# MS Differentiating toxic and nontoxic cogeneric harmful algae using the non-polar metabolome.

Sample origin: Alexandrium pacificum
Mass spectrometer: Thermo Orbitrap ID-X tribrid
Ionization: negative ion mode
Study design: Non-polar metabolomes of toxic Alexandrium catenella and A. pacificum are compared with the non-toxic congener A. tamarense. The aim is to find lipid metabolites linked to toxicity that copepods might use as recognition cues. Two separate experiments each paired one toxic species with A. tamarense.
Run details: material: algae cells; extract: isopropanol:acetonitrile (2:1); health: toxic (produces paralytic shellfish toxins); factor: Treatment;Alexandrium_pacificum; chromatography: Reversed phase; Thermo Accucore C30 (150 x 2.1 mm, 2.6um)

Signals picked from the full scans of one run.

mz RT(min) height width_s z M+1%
856.689 6.75 3.5e5 4 1 54
1104.743 6.75 1.6e5 7 - -
1001.697 6.76 5.5e5 3 1 61
1048.533 6.76 4.5e5 3 1 36
1003.713 6.76 3.6e5 3 1 77
828.681 6.76 3.5e5 4 1 30
903.636 6.76 1.7e5 3 1 65
1245.826 6.76 1.6e5 3 1 83
801.662 6.76 9.7e5 4 1 66
901.549 6.76 8.6e5 4 1 66
1409.894 6.76 8.5e5 4 1 86
720.371 6.76 3.7e5 3 1 34
861.683 6.77 4.5e5 3 1 71
1021.451 6.77 1.8e5 4 1 78
887.699 6.78 4.5e5 4 1 56
1544.387 6.78 4.5e5 3 1 102
1101.762 6.78 1.8e5 2 1 95
1309.863 6.79 4.7e5 3 1 64
1281.832 6.79 3.1e5 3 1 82
1543.386 6.79 2.9e5 3 - -
905.640 6.80 2.8e5 4 1 53
1033.724 6.80 2.4e5 4 1 54
1055.697 6.80 1.5e5 4 1 54
231.932 6.81 2.3e5 11 - -
1193.750 6.82 5.2e5 4 1 79
647.598 6.82 2.0e5 3 - -
829.693 6.83 9.6e5 3 1 60
689.682 6.83 3.0e5 11 - -
955.740 6.83 2.0e5 4 1 50
819.781 6.83 1.6e5 9 1 73
856.713 6.83 1.6e5 3 - -
577.556 6.83 1.5e5 11 - -
949.735 6.83 1.4e5 5 - -
643.532 6.83 1.4e5 3 1 39
684.547 6.84 6.5e5 3 - -
827.677 6.84 5.6e5 8 - -
1005.756 6.84 3.3e5 3 1 73
701.549 6.84 2.4e5 3 1 61
593.587 6.84 2.1e5 8 - -
861.792 6.84 2.1e5 4 1 56
158.975 6.84 1.9e5 5 - -
817.766 6.84 1.9e5 7 1 57
738.626 6.84 1.7e5 3 - -
831.782 6.84 1.5e5 8 1 74
720.696 6.84 1.4e5 18 - -
889.823 6.84 1.4e5 9 1 74
717.713 6.85 9.6e5 12 1 45
1051.746 6.85 9.6e5 3 1 67
293.176 6.85 3.6e5 53 1 23
805.766 6.85 3.1e5 9 1 52
977.710 6.85 2.6e5 8 1 72
957.683 6.85 2.0e5 4 1 84
607.567 6.85 1.8e5 5 - -
173.436 6.85 1.8e5 8 - -
790.774 6.85 1.7e5 6 - -
711.559 6.85 1.6e5 3 1 61
847.777 6.85 1.6e5 11 1 54
509.495 6.85 1.5e5 17 - -
1183.768 6.86 5.5e5 3 1 79
775.755 6.86 3.6e5 10 1 61
791.750 6.86 2.4e5 6 - -
787.755 6.86 2.2e5 6 1 61
765.619 6.86 1.9e5 3 - -
690.685 6.86 1.8e5 11 - -
607.603 6.86 1.8e5 11 - -
903.839 6.86 1.7e5 8 1 57
747.724 6.87 8.2e5 9 1 60
607.578 6.87 3.5e5 4 1 44
1177.794 6.87 3.0e5 3 1 88
845.797 6.87 3.0e5 10 1 69
761.739 6.87 2.6e5 12 - -
1196.842 6.87 2.3e5 4 1 76
914.731 6.87 1.9e5 3 - -
1171.732 6.88 5.9e5 3 1 59
1335.878 6.88 3.0e5 7 1 101
855.700 6.88 2.9e5 6 - -
1617.406 6.88 2.2e5 4 1 156
926.723 6.88 2.1e5 4 1 73
1107.746 6.88 1.8e5 3 - -
1127.777 6.88 7.1e5 3 1 95
879.709 6.88 6.7e5 5 - -
1222.857 6.88 6.3e5 4 1 71
1027.725 6.88 4.0e5 7 1 91
881.715 6.88 1.6e5 5 - -
765.625 6.89 1.4e5 3 - -
1077.762 6.90 4.2e5 4 1 68
905.724 6.90 3.9e5 5 1 64
805.693 6.90 2.9e5 4 1 78
1071.701 6.90 1.9e5 3 1 66
1029.730 6.91 2.6e5 6 1 55
1210.858 6.92 4.5e5 3 1 68
880.712 6.92 4.1e5 6 - -
1031.744 6.93 4.3e5 3 1 55
859.751 6.93 2.0e5 3 - -
723.578 6.93 1.8e5 3 1 54
158.975 6.94 9.8e5 4 - -
894.370 6.94 9.0e5 4 1 43
1236.873 6.94 6.9e5 3 1 82
959.699 6.94 2.0e5 6 1 57
1694.424 6.94 1.9e5 4 1 73
591.572 6.94 1.6e5 9 - -
762.743 6.94 1.4e5 12 - -
869.559 6.95 3.3e5 4 1 52
885.767 6.95 1.8e5 4 1 48
953.710 6.97 1.6e5 4 1 47
1262.940 6.99 1.7e5 4 1 104
1003.746 6.99 1.7e5 4 1 91
1052.791 6.99 1.5e5 4 - -
985.714 7.00 1.9e5 7 1 98
768.446 7.00 1.6e5 4 2 66
752.641 7.00 1.5e5 3 1 49
1040.791 7.01 6.6e5 4 1 57
1537.901 7.01 4.8e5 3 1 95
944.735 7.01 2.4e5 4 1 68
1014.775 7.01 1.7e5 3 1 70
1121.750 7.03 5.6e5 4 1 68
665.620 7.03 1.9e5 3 1 41
945.683 7.04 2.7e5 4 1 86
748.403 7.04 2.2e5 3 1 39
731.729 7.04 1.9e5 14 1 58
654.604 7.05 1.0e6 4 1 41
1185.784 7.05 4.3e5 3 1 77
1034.789 7.05 3.2e5 7 1 72
924.731 7.05 2.2e5 4 1 67
831.709 7.05 1.9e5 4 1 65
1147.765 7.06 1.8e5 4 1 84
1028.791 7.07 4.0e5 4 1 58
1105.793 7.07 2.0e5 4 1 75
1274.816 7.07 1.7e5 4 - -
1231.841 7.08 2.4e5 3 1 78
1111.768 7.09 2.7e5 4 1 62
817.802 7.10 1.8e5 12 1 55
1099.733 7.10 1.4e5 3 1 53
789.771 7.11 2.9e5 14 1 62
713.574 7.13 6.0e5 3 1 51
933.756 7.13 3.6e5 4 1 63
926.746 7.13 2.6e5 4 1 62
609.594 7.13 3.2e5 3 1 34
759.760 7.14 4.2e5 12 1 62
887.783 7.14 2.4e5 3 1 41
1148.810 7.14 1.5e5 4 1 77
957.725 7.14 1.5e5 5 1 58
1068.822 7.15 1.0e6 4 1 70
1037.780 7.15 1.8e5 4 1 70
1162.826 7.15 1.7e5 4 1 71
1060.768 7.16 4.3e5 4 1 72
1565.932 7.18 3.1e5 3 1 111
981.741 7.19 1.9e5 7 1 56
1067.827 7.22 1.4e5 4 - -
158.975 7.23 4.2e5 5 - -
1108.853 7.23 2.1e5 4 1 72
922.402 7.24 5.5e5 4 1 45
1465.900 7.25 2.2e5 4 1 87
928.762 7.25 1.6e5 4 1 72
248.961 7.26 3.1e5 14 - -
1624.151 7.27 3.2e5 4 1 126
780.673 7.27 1.6e5 4 1 53
1056.822 7.28 1.6e5 3 1 85
1082.838 7.29 4.0e5 4 1 69
1113.784 7.29 2.6e5 4 1 69
978.778 7.30 2.6e5 3 1 62
776.434 7.34 1.7e5 3 1 41
1371.056 7.34 1.4e5 4 1 66
1096.854 7.37 2.6e5 4 1 61
878.746 7.37 2.5e5 4 1 47
1537.167 7.38 1.8e5 4 1 110
1011.772 7.39 1.8e5 3 1 68
1523.055 7.40 2.4e5 4 1 84
873.683 7.40 1.5e5 3 1 49
1449.114 7.40 1.5e5 4 1 132
1475.130 7.41 1.5e5 3 1 86
1485.976 7.42 1.5e5 3 1 121
1108.854 7.46 1.5e5 4 1 87
1588.085 7.49 1.6e5 5 1 116
1411.959 7.50 5.0e5 4 1 97
1453.932 7.50 3.0e5 4 1 105
904.762 7.50 2.3e5 4 1 59
801.807 7.50 2.1e5 14 1 75
930.777 7.50 1.6e5 3 1 43
1635.166 7.51 1.5e5 4 1 104
880.740 7.52 4.9e5 3 1 60
158.975 7.53 2.2e5 4 - -
1488.054 7.54 2.6e5 4 1 95
950.433 7.54 2.3e5 4 1 52
1514.069 7.56 2.6e5 4 1 103
1451.130 7.61 1.9e5 4 1 100
1477.146 7.62 4.9e5 4 1 104
1564.084 7.62 1.6e5 4 1 99
906.778 7.63 2.7e5 3 1 59
1503.161 7.63 2.0e5 4 1 114
1435.993 7.65 4.1e5 4 1 96
1540.086 7.66 2.1e5 4 1 96
1502.070 7.67 1.6e5 5 1 109
1590.101 7.69 1.4e5 3 1 107
1019.845 7.70 2.3e5 4 1 80
1616.116 7.70 1.8e5 4 1 122
1481.963 7.70 1.7e5 3 1 90
1439.990 7.71 3.5e5 4 1 102
995.736 7.76 2.3e5 4 1 62
1516.085 7.80 9.2e5 4 1 90
